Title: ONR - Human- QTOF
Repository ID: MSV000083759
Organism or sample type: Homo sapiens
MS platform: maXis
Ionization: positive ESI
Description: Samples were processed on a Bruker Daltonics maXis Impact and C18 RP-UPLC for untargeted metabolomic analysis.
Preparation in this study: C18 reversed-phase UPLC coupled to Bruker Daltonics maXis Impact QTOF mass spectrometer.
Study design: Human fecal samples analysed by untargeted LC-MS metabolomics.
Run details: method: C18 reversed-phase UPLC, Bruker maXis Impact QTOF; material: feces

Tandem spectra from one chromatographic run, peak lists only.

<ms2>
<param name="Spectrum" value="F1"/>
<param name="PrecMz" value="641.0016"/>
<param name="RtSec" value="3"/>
<mz>90.974 582.005 602.028 603.019 617.966</mz>
<y>159 155 1000 183 138</y>
</ms2>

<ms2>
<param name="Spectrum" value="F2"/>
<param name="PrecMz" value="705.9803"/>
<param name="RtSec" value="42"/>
<mz>84.960 90.977 602.017 622.026 637.969 644.012 645.011 705.981</mz>
<y>43 44 248 70 43 1000 175 379</y>
</ms2>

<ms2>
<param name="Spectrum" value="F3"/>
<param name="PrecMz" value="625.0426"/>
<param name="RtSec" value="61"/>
<mz>393.970 455.988 475.993 477.989 540.006 558.017 622.029 623.032</mz>
<y>29 22 26 42 124 35 1000 178</y>
</ms2>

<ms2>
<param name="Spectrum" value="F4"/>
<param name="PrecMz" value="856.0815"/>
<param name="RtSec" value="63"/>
<mz>235.058 236.061 644.011 645.015</mz>
<y>1000 120 233 52</y>
</ms2>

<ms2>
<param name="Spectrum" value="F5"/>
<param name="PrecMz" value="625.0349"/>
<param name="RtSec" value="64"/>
<mz>393.971 455.988 475.994 477.990 540.006 558.017 622.029 623.032</mz>
<y>29 21 22 43 108 40 1000 170</y>
</ms2>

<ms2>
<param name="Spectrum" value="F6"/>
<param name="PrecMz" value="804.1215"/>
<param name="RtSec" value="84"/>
<mz>165.088 181.084 182.086 183.098 184.101 644.010</mz>
<y>24 362 26 1000 102 91</y>
</ms2>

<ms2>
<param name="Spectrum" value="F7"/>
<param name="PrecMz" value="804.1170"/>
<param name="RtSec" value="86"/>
<mz>181.083 182.087 183.099 184.101 644.010</mz>
<y>523 44 1000 50 130</y>
</ms2>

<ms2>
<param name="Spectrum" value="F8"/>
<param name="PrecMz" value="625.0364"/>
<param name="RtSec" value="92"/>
<mz>393.972 455.988 475.993 477.989 540.006 558.018 622.029 623.032</mz>
<y>24 21 26 40 112 37 1000 171</y>
</ms2>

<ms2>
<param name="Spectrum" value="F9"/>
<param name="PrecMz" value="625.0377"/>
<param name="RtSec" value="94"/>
<mz>393.971 475.992 477.990 540.006 558.016 622.029 623.032</mz>
<y>23 24 45 116 36 1000 182</y>
</ms2>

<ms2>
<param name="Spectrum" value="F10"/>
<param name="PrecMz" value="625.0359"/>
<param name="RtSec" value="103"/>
<mz>393.971 475.994 477.989 540.006 558.017 622.029 623.032</mz>
<y>21 22 41 112 32 1000 173</y>
</ms2>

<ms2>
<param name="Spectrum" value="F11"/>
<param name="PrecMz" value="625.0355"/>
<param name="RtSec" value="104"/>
<mz>393.970 455.987 475.993 477.989 540.005 558.017 622.029 623.032</mz>
<y>24 22 22 43 113 35 1000 179</y>
</ms2>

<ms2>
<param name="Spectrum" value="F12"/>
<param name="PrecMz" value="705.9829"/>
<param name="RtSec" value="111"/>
<mz>602.025 622.031 644.009 645.023 686.978 705.980</mz>
<y>309 72 1000 127 55 517</y>
</ms2>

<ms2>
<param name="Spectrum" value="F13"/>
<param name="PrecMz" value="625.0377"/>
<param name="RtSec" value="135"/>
<mz>393.971 455.987 475.994 477.989 540.006 558.017 622.029 623.032</mz>
<y>26 20 26 41 110 36 1000 177</y>
</ms2>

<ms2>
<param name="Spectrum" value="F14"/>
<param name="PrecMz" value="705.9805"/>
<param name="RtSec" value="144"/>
<mz>582.013 602.023 622.029 644.007 645.025 685.963 705.984</mz>
<y>41 255 118 1000 41 45 409</y>
</ms2>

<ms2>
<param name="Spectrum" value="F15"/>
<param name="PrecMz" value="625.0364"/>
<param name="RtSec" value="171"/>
<mz>393.971 455.988 475.994 477.989 540.006 558.017 622.029 623.032</mz>
<y>24 21 24 42 110 32 1000 172</y>
</ms2>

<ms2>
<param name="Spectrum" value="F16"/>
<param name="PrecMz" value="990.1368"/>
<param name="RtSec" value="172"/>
<mz>369.115 370.119 387.129 644.014</mz>
<y>1000 130 51 121</y>
</ms2>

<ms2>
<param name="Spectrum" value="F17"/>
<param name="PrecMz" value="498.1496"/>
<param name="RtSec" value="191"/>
<mz>97.028 115.040 127.037 133.048 153.055 154.060 169.049 170.058 185.081 186.083 194.058 197.080 201.006 206.057 209.082 215.049 227.091 259.060 263.091 268.067 275.073 301.063 301.091 317.085 369.112 427.089 471.112 486.139</mz>
<y>47 46 42 46 232 68 38 76 1000 70 40 56 56 57 97 37 89 50 42 64 42 47 47 321 64 37 140 69</y>
</ms2>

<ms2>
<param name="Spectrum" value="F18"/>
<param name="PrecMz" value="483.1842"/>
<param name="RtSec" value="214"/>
<mz>137.060 163.078 181.050 222.070 265.092 266.092 285.114 297.114 483.184</mz>
<y>226 36 45 42 43 34 43 50 1000</y>
</ms2>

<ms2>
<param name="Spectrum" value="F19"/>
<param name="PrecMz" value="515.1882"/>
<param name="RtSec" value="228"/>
<mz>181.046 291.123 299.132 365.104 451.153 513.172 513.254 515.188</mz>
<y>44 32 30 70 32 93 34 1000</y>
</ms2>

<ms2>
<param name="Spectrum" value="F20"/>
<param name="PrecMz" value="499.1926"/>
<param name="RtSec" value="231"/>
<mz>140.066 181.048 285.063 445.128 497.190 499.192</mz>
<y>85 54 45 51 113 1000</y>
</ms2>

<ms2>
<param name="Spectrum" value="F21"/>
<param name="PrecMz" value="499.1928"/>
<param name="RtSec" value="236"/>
<mz>140.067 151.038 153.053 181.049 182.049 199.059 203.050 292.063 325.087 496.190 497.173 497.268 499.194</mz>
<y>32 75 29 475 28 36 28 26 28 41 35 35 1000</y>
</ms2>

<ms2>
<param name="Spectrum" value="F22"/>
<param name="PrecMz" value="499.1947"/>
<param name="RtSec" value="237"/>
<mz>151.038 155.072 181.049 182.052 183.059 222.083 267.161 325.093 499.195</mz>
<y>82 48 780 42 42 44 55 57 1000</y>
</ms2>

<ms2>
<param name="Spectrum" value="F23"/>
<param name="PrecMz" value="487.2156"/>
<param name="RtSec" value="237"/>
<mz>140.071 181.048 267.160 335.098 384.101 422.254 468.204 469.211 485.275 487.214</mz>
<y>24 36 21 76 19 23 30 28 26 1000</y>
</ms2>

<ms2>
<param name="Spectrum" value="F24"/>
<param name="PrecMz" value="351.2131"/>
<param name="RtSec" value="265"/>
<mz>120.046 186.031 235.094 263.126 303.190 317.220 333.202 335.231 349.163 349.198 351.213</mz>
<y>46 43 210 47 52 46 113 184 174 160 1000</y>
</ms2>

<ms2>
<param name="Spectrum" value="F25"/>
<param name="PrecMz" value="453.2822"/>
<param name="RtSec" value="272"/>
<mz>194.935 267.115 323.219 393.225 433.257 435.225 451.231 451.264 453.281</mz>
<y>37 46 38 38 53 38 362 413 1000</y>
</ms2>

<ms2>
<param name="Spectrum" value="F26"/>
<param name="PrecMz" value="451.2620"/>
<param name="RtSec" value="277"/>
<mz>433.256 449.216 449.251 451.267</mz>
<y>119 329 534 1000</y>
</ms2>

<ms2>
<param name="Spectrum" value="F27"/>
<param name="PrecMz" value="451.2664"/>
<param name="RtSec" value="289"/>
<mz>107.085 121.103 125.093 165.089 171.101 227.130 255.217 307.150 335.183 433.228 449.214 449.249 451.263</mz>
<y>50 59 73 49 117 48 50 74 62 69 291 277 1000</y>
</ms2>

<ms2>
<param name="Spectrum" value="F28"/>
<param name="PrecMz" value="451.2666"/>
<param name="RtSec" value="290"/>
<mz>123.081 125.096 140.069 153.092 169.085 171.100 227.124 245.138 246.150 281.071 335.180 349.148 393.187 433.219 435.253 449.216 449.253 451.264</mz>
<y>70 71 88 63 51 92 52 100 57 57 85 54 65 121 51 245 446 1000</y>
</ms2>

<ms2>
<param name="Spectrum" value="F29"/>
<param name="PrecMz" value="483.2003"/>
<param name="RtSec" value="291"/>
<mz>281.087 283.158 301.090 351.179 357.121 425.251 427.164 480.272 481.193 481.272 483.197</mz>
<y>60 56 78 73 62 65 54 80 115 181 1000</y>
</ms2>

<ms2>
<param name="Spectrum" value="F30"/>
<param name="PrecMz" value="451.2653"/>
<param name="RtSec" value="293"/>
<mz>93.073 124.086 155.106 216.140 233.113 245.134 247.133 251.120 295.159 309.169 326.105 335.185 431.176 431.330 433.250 435.196 449.213 449.252 451.264</mz>
<y>53 96 57 55 58 62 75 68 57 62 101 81 86 81 94 79 170 603 1000</y>
</ms2>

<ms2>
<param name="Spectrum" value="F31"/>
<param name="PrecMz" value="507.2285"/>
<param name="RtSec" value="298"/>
<mz>124.086 125.091 148.076 149.098 186.033 194.027 200.037 204.043 210.020 211.131 224.036 228.034 258.150 260.166 274.177 284.165 316.206 318.168 320.130 322.113 323.117 340.119 341.127 348.125 366.137 367.137 505.240 505.284</mz>
<y>293 114 89 85 176 380 132 373 373 90 80 268 108 109 97 110 90 81 95 159 134 1000 197 313 722 140 158 179</y>
</ms2>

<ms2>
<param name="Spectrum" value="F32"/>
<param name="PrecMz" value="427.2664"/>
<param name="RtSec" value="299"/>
<mz>163.111 193.122 209.078 231.057 241.074 259.085 351.214 425.215 427.265</mz>
<y>42 38 45 57 37 40 51 280 1000</y>
</ms2>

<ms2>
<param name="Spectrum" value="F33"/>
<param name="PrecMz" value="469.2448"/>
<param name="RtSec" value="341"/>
<mz>467.219 467.266 467.290 469.241</mz>
<y>51 119 145 1000</y>
</ms2>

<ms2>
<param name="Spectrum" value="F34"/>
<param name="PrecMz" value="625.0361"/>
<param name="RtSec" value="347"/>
<mz>393.969 475.994 477.991 540.006 558.018 622.029 623.032</mz>
<y>27 26 44 111 37 1000 172</y>
</ms2>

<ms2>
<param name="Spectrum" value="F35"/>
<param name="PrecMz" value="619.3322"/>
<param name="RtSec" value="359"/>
<mz>248.980 269.937 287.947 289.943 290.927 291.938 311.949 331.954 333.953 349.964 351.961 352.944 353.959 373.963 393.970 395.967 413.977 415.974 416.957 455.988 457.983 475.994 477.989 478.985 540.006 541.010 558.016 559.016</mz>
<y>27 32 36 50 32 34 32 93 28 34 59 43 28 30 199 38 132 118 30 173 45 209 351 29 1000 72 286 34</y>
</ms2>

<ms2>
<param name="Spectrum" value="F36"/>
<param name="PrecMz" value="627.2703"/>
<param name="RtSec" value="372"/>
<mz>90.976 213.042 213.111 227.061 227.128 245.071 263.080 267.105 332.963 347.167 378.197 439.163 440.165 453.179 457.172 458.171 471.192 477.996 479.998 540.010 542.012 623.035 624.033 624.351 625.037 625.322 625.373 627.268</mz>
<y>25 34 74 39 186 49 86 24 24 30 26 185 43 141 91 27 40 27 36 29 76 50 1000 26 138 71 32 317</y>
</ms2>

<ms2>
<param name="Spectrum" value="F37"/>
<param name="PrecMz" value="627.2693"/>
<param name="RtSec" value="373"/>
<mz>99.986 213.112 227.131 245.069 245.136 293.029 439.163 453.182 453.246 454.182 457.165 457.999 477.991 479.995 540.001 542.011 560.020 623.030 624.035 624.322 625.032 625.317 627.268</mz>
<y>47 82 111 38 50 39 118 65 41 55 59 39 59 38 73 146 74 79 1000 50 227 98 223</y>
</ms2>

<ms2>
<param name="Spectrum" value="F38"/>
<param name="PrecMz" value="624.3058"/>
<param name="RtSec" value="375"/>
<mz>393.971 475.994 477.990 540.006 558.016 622.029</mz>
<y>24 23 36 113 37 1000</y>
</ms2>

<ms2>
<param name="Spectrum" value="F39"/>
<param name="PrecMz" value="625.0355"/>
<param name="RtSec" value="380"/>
<mz>393.971 455.988 475.992 477.989 540.006 558.017 622.029 623.031</mz>
<y>25 20 25 41 123 37 1000 185</y>
</ms2>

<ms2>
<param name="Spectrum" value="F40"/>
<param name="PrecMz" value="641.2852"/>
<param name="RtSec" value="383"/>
<mz>119.084 125.095 189.112 227.056 227.127 228.130 245.069 263.081 283.086 285.101 301.099 397.158 398.157 401.219 415.166 437.193 438.198 439.194 453.180 454.182 455.185 471.187 472.192 473.190 638.310 638.387 639.332 641.284</mz>
<y>58 44 44 161 921 132 202 189 70 74 62 116 44 39 67 414 185 49 1000 352 80 395 57 41 40 55 142 916</y>
</ms2>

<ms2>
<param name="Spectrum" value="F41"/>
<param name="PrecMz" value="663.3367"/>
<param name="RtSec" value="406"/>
<mz>137.058 249.107 338.146 437.220 475.236 476.232 538.283 543.303 622.026 660.382 660.431 661.353 661.392 663.335</mz>
<y>59 157 70 122 131 95 68 73 94 53 55 114 80 1000</y>
</ms2>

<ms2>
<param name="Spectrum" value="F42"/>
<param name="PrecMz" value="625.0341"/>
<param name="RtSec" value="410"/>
<mz>393.971 455.987 475.995 477.990 540.006 558.017 622.029 623.032</mz>
<y>24 22 25 44 112 38 1000 170</y>
</ms2>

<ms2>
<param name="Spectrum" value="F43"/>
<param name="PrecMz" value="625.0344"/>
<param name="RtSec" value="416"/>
<mz>393.972 455.987 475.994 477.990 540.006 558.016 622.029 623.031</mz>
<y>25 21 27 44 110 41 1000 175</y>
</ms2>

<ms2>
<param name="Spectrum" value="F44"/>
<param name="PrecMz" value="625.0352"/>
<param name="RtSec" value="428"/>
<mz>393.970 455.988 475.995 477.989 540.007 558.016 622.029 623.032</mz>
<y>27 23 27 43 117 41 1000 168</y>
</ms2>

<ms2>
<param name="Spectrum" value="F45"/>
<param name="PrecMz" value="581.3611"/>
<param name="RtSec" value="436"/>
<mz>109.098 125.096 209.048 209.082 227.127 558.018 579.313 581.365</mz>
<y>62 53 67 61 60 76 153 1000</y>
</ms2>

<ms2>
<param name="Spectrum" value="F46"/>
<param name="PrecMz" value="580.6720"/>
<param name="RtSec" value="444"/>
<mz>89.060 102.068 121.064 133.085 144.077 166.089 177.112 188.104 209.115 221.141 247.204 291.232 303.108 315.182 317.163 407.203 419.237 451.224 463.251 495.255 536.639 536.983 577.339 578.345 578.665 578.866 578.999 580.672</mz>
<y>37 22 24 30 26 21 25 13 12 16 22 15 12 14 13 21 12 18 13 15 22 18 31 29 51 33 67 1000</y>
</ms2>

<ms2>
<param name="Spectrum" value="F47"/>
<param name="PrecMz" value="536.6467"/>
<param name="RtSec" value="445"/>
<mz>89.059 123.041 133.084 165.089 227.122 247.211 271.160 293.206 375.194 397.214 407.200 451.223 514.260 534.333 534.641 534.837 534.976 536.645</mz>
<y>55 26 38 19 22 48 19 19 20 27 24 25 19 57 40 44 82 1000</y>
</ms2>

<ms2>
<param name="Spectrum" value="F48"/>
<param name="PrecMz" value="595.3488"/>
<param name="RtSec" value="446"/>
<mz>177.110 551.319 551.658 592.352 593.337 593.405 593.679 595.348</mz>
<y>46 53 39 41 53 35 55 1000</y>
</ms2>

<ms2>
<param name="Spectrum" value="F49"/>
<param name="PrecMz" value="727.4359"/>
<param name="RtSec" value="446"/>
<mz>89.060 102.068 107.087 121.064 124.082 133.086 144.078 165.088 177.111 227.129 247.205 291.233 407.205 463.253 539.291 661.395 684.894 724.428 724.934 725.426 727.435</mz>
<y>16 7 5 12 9 26 11 6 8 14 7 6 8 7 5 9 10 11 8 14 1000</y>
</ms2>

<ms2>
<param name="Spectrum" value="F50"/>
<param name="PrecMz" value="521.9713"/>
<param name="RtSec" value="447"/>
<mz>121.064 133.090 195.098 233.068 271.153 275.116 305.171 331.174 407.204 451.231 495.253 519.324 519.967 520.304 520.336 521.969</mz>
<y>43 51 40 39 86 40 40 53 59 111 53 190 139 61 71 1000</y>
</ms2>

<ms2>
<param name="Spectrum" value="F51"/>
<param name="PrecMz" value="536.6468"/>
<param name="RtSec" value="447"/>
<mz>133.084 147.081 195.133 262.927 317.211 377.225 489.310 495.255 534.327 534.643 534.828 534.975 536.645</mz>
<y>52 39 36 48 39 59 36 61 79 91 51 148 1000</y>
</ms2>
